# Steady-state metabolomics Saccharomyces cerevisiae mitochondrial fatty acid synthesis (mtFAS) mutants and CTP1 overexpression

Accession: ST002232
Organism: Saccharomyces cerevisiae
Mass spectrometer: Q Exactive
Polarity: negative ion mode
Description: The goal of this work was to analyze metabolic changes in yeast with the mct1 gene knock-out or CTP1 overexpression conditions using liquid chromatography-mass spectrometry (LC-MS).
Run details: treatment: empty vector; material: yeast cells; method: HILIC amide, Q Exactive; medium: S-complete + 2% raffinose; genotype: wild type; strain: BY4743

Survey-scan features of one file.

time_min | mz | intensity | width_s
1.69 | 130.041 | 7.8e7 | 1
1.69 | 145.052 | 6.8e7 | 1
1.69 | 107.037 | 6.8e7 | 1
1.69 | 131.036 | 6.6e7 | 1
1.69 | 83.025 | 5.7e7 | 1
1.69 | 120.057 | 5.4e7 | 1
1.69 | 118.041 | 5.1e7 | 1
1.69 | 121.052 | 4.5e7 | 1
1.69 | 91.030 | 3.7e7 | 1
1.69 | 109.041 | 3.1e7 | 1
1.69 | 134.036 | 2.7e7 | 1
1.69 | 133.052 | 2.6e7 | 1
1.69 | 90.010 | 2.5e7 | 1
1.69 | 116.026 | 2.2e7 | 1
1.69 | 105.046 | 2.0e7 | 1
1.71 | 131.037 | 4.7e7 | 1
1.71 | 107.037 | 4.6e7 | 1
1.71 | 157.052 | 4.0e7 | 2
1.71 | 121.052 | 3.7e7 | 1
1.71 | 171.068 | 3.6e7 | 2
1.71 | 159.068 | 2.8e7 | 2
1.71 | 172.063 | 2.1e7 | 2
1.71 | 144.057 | 2.1e7 | 2
1.71 | 90.010 | 2.0e7 | 1
1.73 | 82.954 | 6.3e7 | 2
1.73 | 83.025 | 5.1e7 | 1
1.74 | 82.954 | 7.1e7 | 4
1.74 | 695.312 | 4.3e7 | 2
1.76 | 106.041 | 9.3e8 | 1
1.76 | 107.037 | 7.7e7 | 1
1.76 | 131.037 | 6.5e7 | 1
1.76 | 145.052 | 6.4e7 | 1
1.76 | 83.025 | 5.7e7 | 1
1.76 | 118.041 | 4.6e7 | 1
1.76 | 109.041 | 2.7e7 | 5
1.76 | 90.010 | 2.7e7 | 1
1.76 | 116.026 | 2.2e7 | 1
1.77 | 655.422 | 4.0e7 | 4
1.77 | 134.895 | 2.9e7 | 1
1.79 | 205.160 | 3.5e7 | 3
1.81 | 83.025 | 4.9e7 | 1
1.81 | 281.248 | 4.7e8 | 3
1.81 | 283.264 | 1.3e8 | 3
1.82 | 107.045 | 3.4e7 | 2
1.83 | 130.041 | 6.2e7 | 3
1.83 | 131.037 | 5.9e7 | 2
1.83 | 107.037 | 5.5e7 | 2
1.83 | 83.025 | 4.5e7 | 1
1.83 | 121.052 | 3.7e7 | 3
1.83 | 90.010 | 2.5e7 | 1
1.83 | 116.026 | 2.0e7 | 2
1.84 | 83.025 | 4.6e7 | 2
1.85 | 253.217 | 2.3e9 | 4
1.85 | 255.233 | 1.2e9 | 3
1.85 | 374.245 | 4.4e7 | 4
1.85 | 223.028 | 3.0e7 | 3
1.85 | 109.041 | 2.4e7 | 3
1.86 | 269.212 | 7.9e7 | 2
1.86 | 667.422 | 8.1e7 | 3
1.86 | 351.184 | 8.0e7 | 2
1.86 | 82.954 | 5.9e7 | 3
1.86 | 669.437 | 4.4e7 | 3
1.86 | 433.155 | 2.6e7 | 2
1.86 | 533.080 | 2.1e7 | 1
1.88 | 310.098 | 1.1e8 | 4
1.88 | 413.197 | 9.3e7 | 5
1.88 | 84.951 | 5.8e7 | 2
1.88 | 96.960 | 5.6e7 | 2
1.89 | 473.218 | 2.7e8 | 5
1.89 | 227.202 | 1.4e8 | 3
1.89 | 459.202 | 4.1e7 | 6
1.89 | 277.181 | 6.1e7 | 4
1.89 | 313.238 | 3.2e7 | 4
1.90 | 225.186 | 2.9e7 | 4
1.92 | 82.954 | 1.1e8 | 2
1.92 | 297.243 | 8.5e7 | 5
1.92 | 96.960 | 4.7e7 | 3
1.92 | 271.228 | 2.6e7 | 3
1.92 | 447.134 | 2.1e7 | 3
1.93 | 456.203 | 5.5e7 | 4
1.93 | 428.184 | 2.5e7 | 4
1.94 | 83.025 | 3.7e7 | 2
1.94 | 199.170 | 5.1e7 | 4
1.95 | 106.041 | 3.7e8 | 4
1.95 | 83.025 | 3.3e7 | 1
1.96 | 449.150 | 4.5e7 | 5
1.96 | 243.196 | 2.9e7 | 3
1.96 | 445.200 | 2.2e7 | 4
1.97 | 269.212 | 8.0e7 | 3
1.97 | 293.176 | 6.9e7 | 2
1.97 | 351.184 | 5.5e7 | 1
1.97 | 236.105 | 2.6e7 | 2
1.99 | 130.041 | 5.7e7 | 4
1.99 | 83.025 | 5.3e7 | 2
1.99 | 120.057 | 4.3e7 | 4
1.99 | 121.052 | 4.1e7 | 2
1.99 | 157.052 | 3.8e7 | 4
1.99 | 107.045 | 3.5e7 | 2
1.99 | 171.068 | 2.8e7 | 4
1.99 | 109.041 | 2.8e7 | 5
1.99 | 159.068 | 2.2e7 | 5
1.99 | 133.052 | 2.1e7 | 4
1.99 | 134.036 | 2.1e7 | 4
2.01 | 300.262 | 2.6e7 | 5
2.01 | 134.895 | 3.2e7 | 1
2.02 | 299.259 | 1.3e8 | 5
2.03 | 107.037 | 6.6e7 | 2
2.03 | 145.052 | 5.4e7 | 2
2.03 | 118.041 | 3.9e7 | 4
2.04 | 131.037 | 5.2e7 | 1
2.04 | 90.010 | 2.1e7 | 1
2.04 | 172.063 | 2.1e7 | 4
2.06 | 354.088 | 9.9e7 | 2
2.06 | 82.954 | 2.9e7 | 4
2.06 | 271.228 | 3.4e8 | 2
2.08 | 106.041 | 5.4e8 | 4
2.08 | 107.037 | 5.1e7 | 3
2.08 | 83.025 | 4.1e7 | 1
2.09 | 90.010 | 2.1e7 | 3
2.09 | 83.025 | 3.4e7 | 1
2.10 | 469.257 | 2.1e7 | 3
2.11 | 131.037 | 5.1e7 | 3
2.11 | 130.041 | 5.1e7 | 3
2.11 | 145.052 | 4.4e7 | 6
2.11 | 118.041 | 3.5e7 | 3
2.11 | 121.052 | 3.5e7 | 3
2.11 | 172.063 | 2.0e7 | 3
2.12 | 315.254 | 4.1e7 | 3
2.12 | 83.025 | 3.9e7 | 3
2.13 | 120.057 | 3.3e7 | 3
2.13 | 109.041 | 3.0e7 | 5
2.15 | 91.030 | 3.1e7 | 3
2.15 | 109.041 | 2.6e7 | 2
2.16 | 494.252 | 7.5e7 | 3
2.16 | 522.283 | 4.4e7 | 3
2.17 | 478.294 | 8.2e7 | 6
2.17 | 571.289 | 4.1e7 | 4
2.17 | 563.346 | 2.5e7 | 3
2.18 | 569.273 | 3.2e7 | 4
2.18 | 580.362 | 3.1e7 | 4
2.20 | 450.262 | 1.8e8 | 5
2.20 | 535.315 | 1.6e8 | 5
2.20 | 552.331 | 1.5e8 | 2
2.20 | 538.315 | 3.9e7 | 6
2.24 | 163.061 | 2.6e7 | 11
2.26 | 297.134 | 1.2e8 | 8
2.28 | 109.041 | 2.5e7 | 3
2.30 | 83.025 | 2.0e7 | 2
2.33 | 106.041 | 2.1e8 | 1
2.33 | 109.041 | 2.5e7 | 1
2.36 | 130.041 | 4.1e7 | 1
2.36 | 120.057 | 3.5e7 | 2
2.36 | 132.057 | 3.4e7 | 2
2.36 | 131.037 | 2.7e7 | 2
2.36 | 106.041 | 3.9e8 | 1
2.39 | 145.052 | 4.7e7 | 1
2.39 | 83.025 | 4.7e7 | 1
2.39 | 107.037 | 4.7e7 | 1
2.39 | 131.036 | 4.2e7 | 1
2.39 | 120.057 | 4.0e7 | 1
2.39 | 132.057 | 3.7e7 | 2
2.39 | 91.030 | 3.2e7 | 2
2.39 | 107.045 | 3.2e7 | 1
2.39 | 109.041 | 3.0e7 | 4
2.42 | 109.041 | 2.1e7 | 4
2.45 | 83.025 | 6.4e7 | 1
2.47 | 131.036 | 6.8e7 | 2
2.47 | 90.010 | 2.4e7 | 2
2.49 | 131.037 | 7.6e7 | 1
2.49 | 83.025 | 6.6e7 | 2
2.49 | 90.010 | 3.0e7 | 1
2.49 | 107.037 | 9.7e7 | 1
2.49 | 145.052 | 5.5e7 | 1
2.49 | 121.052 | 4.6e7 | 1
2.49 | 118.041 | 4.3e7 | 1
2.49 | 157.052 | 3.8e7 | 1
2.49 | 107.045 | 3.6e7 | 1
2.49 | 172.063 | 2.6e7 | 1
2.52 | 107.037 | 1.2e8 | 2
2.52 | 131.036 | 8.5e7 | 2
2.52 | 121.052 | 5.8e7 | 2
2.52 | 118.041 | 5.1e7 | 1
2.52 | 120.057 | 4.1e7 | 1
2.53 | 83.025 | 7.8e7 | 2
2.53 | 90.010 | 2.9e7 | 2
2.56 | 107.037 | 1.2e8 | 2
2.56 | 83.025 | 8.3e7 | 2
2.56 | 131.037 | 7.9e7 | 2
2.56 | 145.052 | 6.4e7 | 2
2.56 | 121.052 | 5.5e7 | 2
2.56 | 118.041 | 4.9e7 | 2
2.56 | 107.045 | 4.1e7 | 2
2.56 | 90.010 | 3.3e7 | 2
2.56 | 92.026 | 2.0e7 | 2
2.60 | 131.037 | 9.2e7 | 2
2.60 | 90.010 | 3.4e7 | 2
2.61 | 83.025 | 5.6e7 | 2
2.64 | 83.025 | 7.4e7 | 1
2.65 | 121.052 | 4.3e7 | 6
2.66 | 83.025 | 7.0e7 | 4
2.70 | 106.041 | 6.9e8 | 2
2.70 | 107.037 | 1.4e8 | 5
2.70 | 131.037 | 1.0e8 | 2
2.70 | 90.010 | 3.6e7 | 2
2.70 | 172.063 | 3.2e7 | 5
2.73 | 106.041 | 8.9e8 | 1
2.74 | 163.061 | 7.8e7 | 3
2.75 | 131.037 | 7.1e7 | 1
2.75 | 90.010 | 3.0e7 | 1
2.76 | 297.134 | 2.8e8 | 3
2.76 | 273.089 | 3.8e7 | 3
2.77 | 121.052 | 4.1e7 | 1
2.77 | 91.030 | 3.0e7 | 3
2.78 | 107.037 | 7.2e7 | 1
2.78 | 83.025 | 6.8e7 | 1
2.78 | 131.037 | 6.0e7 | 1
2.78 | 118.041 | 4.4e7 | 1
2.78 | 107.045 | 3.6e7 | 1
2.78 | 90.010 | 2.6e7 | 1
2.78 | 92.026 | 2.0e7 | 1
2.82 | 134.047 | 2.0e7 | 3
2.83 | 106.041 | 8.4e8 | 2
2.83 | 130.041 | 6.7e7 | 2
2.83 | 83.025 | 5.7e7 | 2
2.83 | 120.057 | 4.9e7 | 2
2.83 | 132.057 | 4.3e7 | 7
2.83 | 121.052 | 4.3e7 | 2
2.83 | 171.068 | 3.4e7 | 2
2.83 | 91.030 | 3.3e7 | 7
2.83 | 159.068 | 2.9e7 | 6
2.83 | 147.068 | 2.0e7 | 6
2.83 | 144.057 | 2.0e7 | 2
2.87 | 145.052 | 6.5e7 | 2
2.87 | 131.036 | 5.6e7 | 2
2.87 | 118.041 | 4.7e7 | 4
2.87 | 157.052 | 4.4e7 | 6
2.87 | 172.063 | 2.3e7 | 3
2.90 | 106.041 | 8.8e8 | 1
2.90 | 131.036 | 6.4e7 | 2
2.90 | 83.025 | 5.8e7 | 1
2.90 | 121.052 | 3.8e7 | 2
2.90 | 90.010 | 2.5e7 | 2
2.90 | 134.036 | 2.3e7 | 6
2.90 | 133.052 | 2.3e7 | 6
2.90 | 107.037 | 7.9e7 | 2
2.96 | 83.025 | 5.5e7 | 1
2.97 | 121.052 | 3.9e7 | 2
2.98 | 107.037 | 6.5e7 | 2
2.98 | 131.036 | 5.7e7 | 2
2.98 | 90.010 | 2.2e7 | 2
2.99 | 130.041 | 5.9e7 | 2
3.02 | 107.037 | 7.8e7 | 2
3.02 | 131.036 | 6.0e7 | 2
3.02 | 90.010 | 2.8e7 | 2
3.07 | 83.025 | 4.8e7 | 2
3.13 | 107.037 | 5.8e7 | 2
3.13 | 131.037 | 5.2e7 | 2
3.13 | 145.052 | 5.0e7 | 2
3.13 | 118.041 | 3.6e7 | 2
3.13 | 157.052 | 3.5e7 | 2
3.13 | 121.052 | 3.3e7 | 2
3.13 | 91.030 | 2.9e7 | 6
3.13 | 90.010 | 2.2e7 | 2
3.13 | 172.063 | 2.1e7 | 2
3.17 | 130.041 | 5.5e7 | 4
3.23 | 134.048 | 1.1e8 | 5
3.23 | 296.082 | 3.0e7 | 5
3.27 | 131.037 | 3.5e7 | 3
3.27 | 171.068 | 2.9e7 | 3
3.27 | 159.068 | 2.3e7 | 3
3.38 | 131.037 | 3.3e7 | 2
3.38 | 121.052 | 2.7e7 | 3
3.42 | 83.025 | 4.0e7 | 3
3.42 | 91.030 | 3.0e7 | 5
3.48 | 107.037 | 4.7e7 | 1
3.48 | 83.025 | 4.5e7 | 1
3.48 | 131.036 | 4.3e7 | 1
3.48 | 145.052 | 4.2e7 | 1
3.48 | 118.041 | 3.4e7 | 1
3.48 | 121.052 | 3.1e7 | 1
3.48 | 107.045 | 2.7e7 | 1
3.48 | 90.010 | 2.0e7 | 1
3.50 | 83.025 | 3.8e7 | 2
3.53 | 131.037 | 3.9e7 | 3
3.58 | 107.037 | 5.2e7 | 1
3.58 | 83.025 | 4.9e7 | 1
3.62 | 83.025 | 3.4e7 | 1
3.63 | 106.041 | 6.0e8 | 2
3.65 | 107.037 | 6.2e7 | 1
3.65 | 130.041 | 5.5e7 | 3
3.65 | 145.052 | 5.3e7 | 1
3.65 | 131.036 | 4.8e7 | 2
3.65 | 118.041 | 4.1e7 | 2
3.65 | 121.052 | 3.7e7 | 3
3.65 | 157.052 | 3.7e7 | 2
3.65 | 107.045 | 3.3e7 | 1
3.65 | 159.068 | 2.4e7 | 3
3.65 | 134.036 | 2.2e7 | 3
3.65 | 90.010 | 2.1e7 | 2
3.66 | 83.025 | 5.5e7 | 1
3.70 | 134.895 | 3.7e7 | 1
3.73 | 107.037 | 4.5e7 | 1
3.73 | 83.025 | 3.6e7 | 1
3.78 | 134.895 | 2.1e7 | 1
3.79 | 118.041 | 3.5e7 | 1
3.79 | 121.052 | 3.2e7 | 1
3.80 | 106.041 | 7.0e8 | 1
3.80 | 107.037 | 6.1e7 | 1
3.80 | 83.025 | 5.7e7 | 1
3.80 | 130.041 | 4.7e7 | 2
3.80 | 145.052 | 4.5e7 | 1
3.80 | 131.037 | 4.5e7 | 1
3.80 | 91.030 | 2.8e7 | 3
3.80 | 109.041 | 2.6e7 | 6
3.84 | 136.041 | 2.2e7 | 12
3.85 | 83.025 | 4.9e7 | 1
3.87 | 83.025 | 3.9e7 | 1
3.87 | 134.895 | 2.5e7 | 1
3.91 | 90.010 | 2.7e7 | 2
3.94 | 134.895 | 5.1e7 | 1
3.96 | 134.895 | 3.5e7 | 1
3.99 | 83.025 | 4.5e7 | 3
3.99 | 118.041 | 2.9e7 | 2
3.99 | 109.041 | 2.0e7 | 3
3.99 | 130.041 | 4.5e7 | 3
4.03 | 134.895 | 4.5e7 | 1
4.03 | 107.037 | 5.5e7 | 2
4.03 | 131.037 | 4.4e7 | 2
4.03 | 90.010 | 2.1e7 | 1
4.04 | 118.041 | 2.8e7 | 2
4.07 | 83.025 | 5.1e7 | 1
4.09 | 83.025 | 3.5e7 | 1
4.10 | 90.010 | 2.8e7 | 2
4.12 | 83.025 | 4.6e7 | 1
4.12 | 107.037 | 6.1e7 | 1
4.12 | 131.037 | 4.6e7 | 1
4.12 | 145.052 | 4.6e7 | 1
4.12 | 130.041 | 4.5e7 | 1
4.12 | 121.052 | 3.0e7 | 1
4.12 | 118.041 | 2.9e7 | 1
4.12 | 107.045 | 2.6e7 | 1
4.12 | 133.052 | 2.2e7 | 6
4.12 | 159.068 | 2.2e7 | 2
4.16 | 134.895 | 3.5e7 | 1
4.16 | 107.037 | 6.2e7 | 2
4.16 | 83.025 | 4.6e7 | 3
4.16 | 90.010 | 2.4e7 | 2
4.18 | 106.041 | 5.4e8 | 2
4.18 | 131.037 | 4.8e7 | 3
4.18 | 120.057 | 3.1e7 | 3
4.18 | 157.052 | 3.1e7 | 3
4.18 | 171.068 | 2.8e7 | 3
4.22 | 83.025 | 4.5e7 | 1
4.23 | 134.895 | 4.5e7 | 1
4.25 | 83.025 | 5.1e7 | 1
4.25 | 90.010 | 2.6e7 | 1
4.27 | 106.041 | 5.3e8 | 1
4.27 | 83.025 | 4.6e7 | 1
4.27 | 132.057 | 3.6e7 | 3
4.27 | 118.041 | 2.8e7 | 2
4.27 | 133.052 | 2.3e7 | 3
4.27 | 91.030 | 2.0e7 | 3
4.28 | 107.037 | 6.0e7 | 1
4.28 | 131.037 | 5.2e7 | 1
4.28 | 145.052 | 5.0e7 | 1
4.28 | 130.041 | 4.6e7 | 1
4.28 | 157.052 | 3.6e7 | 3
4.28 | 120.057 | 3.3e7 | 3
4.28 | 121.052 | 3.2e7 | 1
4.28 | 171.068 | 2.9e7 | 3
4.28 | 159.068 | 2.3e7 | 3
4.33 | 107.037 | 7.2e7 | 1
4.33 | 131.037 | 5.5e7 | 1
4.33 | 145.052 | 4.4e7 | 1
4.33 | 121.052 | 3.3e7 | 1
4.33 | 90.010 | 2.4e7 | 1
4.33 | 172.063 | 2.0e7 | 1
4.35 | 134.895 | 3.9e7 | 1
4.36 | 90.010 | 2.4e7 | 1
4.38 | 83.025 | 3.2e7 | 2
4.40 | 251.078 | 3.9e7 | 8
4.41 | 90.010 | 2.1e7 | 2
4.46 | 90.010 | 2.2e7 | 1
4.51 | 134.895 | 3.9e7 | 1
4.52 | 132.057 | 4.1e7 | 3
4.52 | 120.057 | 3.7e7 | 1
4.52 | 171.068 | 3.1e7 | 3
4.52 | 159.068 | 2.5e7 | 3
4.57 | 106.041 | 5.2e8 | 1
4.57 | 83.025 | 4.4e7 | 1
4.57 | 120.057 | 3.7e7 | 4
4.58 | 107.037 | 8.9e7 | 2
4.58 | 145.052 | 6.1e7 | 2
4.58 | 121.052 | 4.5e7 | 2
4.58 | 118.041 | 4.1e7 | 2
4.58 | 107.045 | 3.4e7 | 2
4.58 | 172.063 | 2.6e7 | 4
4.61 | 131.037 | 5.1e7 | 2
4.61 | 130.041 | 4.5e7 | 3
4.61 | 157.052 | 4.3e7 | 4
